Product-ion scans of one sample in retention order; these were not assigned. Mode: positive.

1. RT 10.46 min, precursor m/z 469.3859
above 25% of base peak	469.385
below 25%	116.052 / 117.055 / 120.987 / 128.143 / 129.987 / 132.987 / 135.003 / 136.960 / 158.963 / 172.115 / 173.119 / 197.974 / 226.951 / 256.963 / 265.963 / 286.034 / 339.227 / 340.233 / 413.264 / 427.281 / 428.284 / 465.320 / 465.370 / 466.319 / 466.372 / 467.332 / 467.376

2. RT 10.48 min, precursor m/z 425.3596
above 25% of base peak	120.987 / 425.359
below 25%	121.990 / 132.987 / 136.961 / 147.081 / 158.964 / 184.889 / 188.974 / 218.921 / 218.984 / 226.952 / 227.985 / 256.962 / 273.107 / 286.972 / 301.139 / 325.984 / 329.171 / 357.144 / 367.192 / 385.235 / 386.241 / 421.328 / 422.331 / 422.376 / 423.237 / 423.333

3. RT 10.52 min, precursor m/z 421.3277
above 25% of base peak	120.987 / 421.328
below 25%	121.990 / 125.130 / 129.987 / 132.987 / 145.961 / 148.983 / 149.022 / 158.964 / 184.888 / 188.974 / 216.922 / 218.920 / 218.985 / 226.950 / 256.961 / 282.889 / 284.910 / 286.973 / 287.978 / 294.937 / 340.320 / 418.321 / 419.150 / 419.243 / 419.273 / 419.331

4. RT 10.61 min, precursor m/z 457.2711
above 25% of base peak	120.987 / 256.962 / 455.313
below 25%	107.084 / 121.990 / 129.987 / 158.963 / 165.049 / 184.889 / 188.972 / 218.985 / 226.951 / 255.933 / 286.971 / 320.862 / 339.227 / 379.258 / 397.270 / 413.266 / 414.269 / 437.301 / 453.318 / 453.353 / 454.290 / 454.352 / 455.187 / 455.273 / 457.273

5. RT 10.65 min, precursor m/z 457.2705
above 25% of base peak	455.275
below 25%	120.962 / 120.987 / 156.139 / 158.964 / 188.972 / 191.103 / 205.079 / 255.932 / 256.961 / 283.229 / 301.140 / 318.225 / 345.216 / 349.253 / 379.259 / 413.265 / 414.267 / 440.234 / 453.319 / 453.353 / 453.426 / 454.316 / 454.353 / 455.186 / 455.220 / 455.334 / 457.274

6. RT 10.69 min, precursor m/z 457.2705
above 25% of base peak	120.987 / 455.276
below 25%	120.966 / 129.984 / 158.096 / 184.978 / 226.953 / 233.091 / 256.962 / 301.140 / 329.171 / 330.172 / 345.216 / 346.218 / 409.349 / 413.264 / 414.270 / 439.225 / 453.317 / 453.354 / 454.292 / 454.314 / 454.354 / 454.439 / 455.188 / 455.332 / 455.375 / 457.275

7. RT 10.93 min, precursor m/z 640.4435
above 25% of base peak	640.443
below 25%	115.111 / 120.987 / 129.987 / 132.988 / 135.002 / 136.960 / 158.963 / 161.017 / 162.997 / 173.154 / 185.135 / 214.153 / 226.951 / 231.194 / 256.962 / 265.964 / 286.972 / 295.971 / 298.972 / 300.987 / 301.216 / 316.984 / 334.984 / 363.930 / 392.938 / 431.944 / 573.412

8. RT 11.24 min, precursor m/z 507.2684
above 25% of base peak	469.328 / 507.269
below 25%	120.987 / 136.961 / 142.968 / 145.905 / 176.992 / 184.889 / 195.003 / 218.983 / 226.952 / 242.925 / 256.963 / 286.973 / 300.989 / 302.946 / 313.274 / 314.278 / 316.983 / 320.865 / 342.892 / 368.911 / 369.895 / 413.266 / 415.221 / 470.332 / 489.258 / 505.332

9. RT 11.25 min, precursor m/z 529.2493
above 25% of base peak	120.987 / 198.974 / 256.962 / 437.203 / 469.327 / 529.250
below 25%	121.991 / 124.937 / 140.068 / 158.963 / 184.890 / 199.978 / 217.926 / 226.951 / 257.964 / 286.973 / 320.862 / 324.948 / 325.984 / 329.900 / 350.872 / 372.902 / 392.934 / 438.205 / 470.332 / 471.334 / 511.238 / 526.357

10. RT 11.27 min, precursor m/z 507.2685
above 25% of base peak	469.328 / 507.268
below 25%	95.085 / 120.987 / 128.954 / 135.002 / 136.960 / 158.964 / 176.992 / 184.890 / 195.003 / 226.952 / 256.963 / 274.905 / 286.970 / 300.989 / 301.907 / 313.274 / 324.932 / 337.273 / 342.892 / 344.888 / 410.881 / 413.269 / 415.221 / 470.332 / 489.258 / 505.335

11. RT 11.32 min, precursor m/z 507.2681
above 25% of base peak	469.328 / 507.268
below 25%	109.101 / 115.035 / 120.987 / 158.965 / 176.993 / 184.888 / 188.960 / 195.003 / 206.974 / 269.039 / 274.907 / 276.900 / 286.971 / 306.893 / 313.274 / 324.939 / 342.892 / 344.886 / 414.269 / 414.906 / 415.219 / 470.331 / 489.257 / 490.260 / 505.312 / 505.337

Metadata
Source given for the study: culture-fungus
Mass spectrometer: maXis
Medium: rice
Material: fungal culture extract on rice medium
Method: maXis QTOF LC-MS
Study: Deep Sea Marine Fungus VLC Fractions
MassIVE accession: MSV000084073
